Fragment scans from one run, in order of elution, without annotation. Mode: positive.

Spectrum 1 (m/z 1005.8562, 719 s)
m/z (Th)	Abund
706.678	999
718.678	588
592.537	532
705.674	446
704.662	414
591.534	390
732.691	324
606.553	311
717.672	249
605.545	233
703.661	173
578.522	156
577.518	119
731.690	107
692.662	90
678.647	89
620.569	74
690.648	67
1005.859	59
720.693	52
619.562	46
988.937	44

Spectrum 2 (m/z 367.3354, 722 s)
m/z (Th)	Abund
88.113	999
89.116	343
367.335	118

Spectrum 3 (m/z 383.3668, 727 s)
m/z (Th)	Abund
383.365	999
301.140	496
301.290	154
313.289	80
287.270	42
189.164	30
175.147	25
217.195	25
271.241	24
161.132	23
149.131	22
147.116	21
133.101	21
95.086	20
135.117	18
163.149	18
123.118	17
229.197	17
191.177	17
257.223	16
119.085	14
231.212	13

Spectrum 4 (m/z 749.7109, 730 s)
m/z (Th)	Abund
749.714	999
369.350	162
383.367	102
301.289	45
461.437	29
381.376	29
184.074	27
651.527	23
370.350	18
313.287	18
367.350	16
637.590	15
287.274	15
634.596	12
541.495	11
747.338	10
473.440	9
273.257	9
595.537	9
175.146	8
233.228	8
564.509	8

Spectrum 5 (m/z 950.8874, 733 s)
m/z (Th)	Abund
950.888	999
651.607	863
649.590	696
623.573	242
677.622	51
367.336	34
369.353	20

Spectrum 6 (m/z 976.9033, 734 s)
m/z (Th)	Abund
976.905	999
649.591	663
677.620	328
621.561	90
651.611	59
623.576	51
675.611	34
703.647	21

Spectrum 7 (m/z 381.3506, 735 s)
m/z (Th)	Abund
102.128	999
381.352	593
103.131	404
299.271	101
311.272	63
217.194	32
191.180	31
60.084	31
189.167	29
229.192	24
149.022	22
121.099	22
149.132	21
161.129	21
133.101	21
159.118	21
203.178	21
147.115	20
135.118	20

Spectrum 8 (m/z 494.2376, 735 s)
m/z (Th)	Abund
494.241	999
476.234	757
102.128	412
103.130	263
325.229	138
293.187	108
259.199	85
167.991	73
277.212	48
476.270	42
277.220	40
476.203	35
327.224	35
431.985	30
226.966	29
389.950	29
150.026	24
88.111	23
434.119	20
104.134	16
277.205	16

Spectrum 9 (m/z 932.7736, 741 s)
m/z (Th)	Abund
932.782	999
633.578	164
605.542	80
632.567	67
631.562	55
604.535	40
603.534	39
659.596	32
577.516	27
915.818	13
661.610	10
626.528	6
549.486	5

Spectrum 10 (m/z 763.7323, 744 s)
m/z (Th)	Abund
763.732	999
369.349	296
475.451	62
395.389	33
287.271	14
623.571	14
377.379	13
184.073	12
609.560	11
487.453	9
578.532	8
259.242	8
301.288	8
189.165	7
273.256	7
217.194	7
501.467	6
161.130	6
243.204	6
555.514	6

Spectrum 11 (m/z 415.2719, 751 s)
m/z (Th)	Abund
415.272	999
119.084	151
357.155	42
302.140	33
88.112	32
303.148	26
354.980	23
226.992	21
379.934	20
398.310	18
135.082	16
337.002	15
301.133	14
102.125	12
295.144	10
210.995	9
189.019	8
184.103	8
330.015	7
302.155	7

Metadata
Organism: Homo sapiens
Treatment: BSA-oleate
Material: HuH-7_Lok liver cell line cells
Genotype: TM6SF2 knockdown (shRNA)
Strain: HuH-7_Lok
Medium: delipidated serum DMEM
Dose: 200 µM oleate for 24 h
Data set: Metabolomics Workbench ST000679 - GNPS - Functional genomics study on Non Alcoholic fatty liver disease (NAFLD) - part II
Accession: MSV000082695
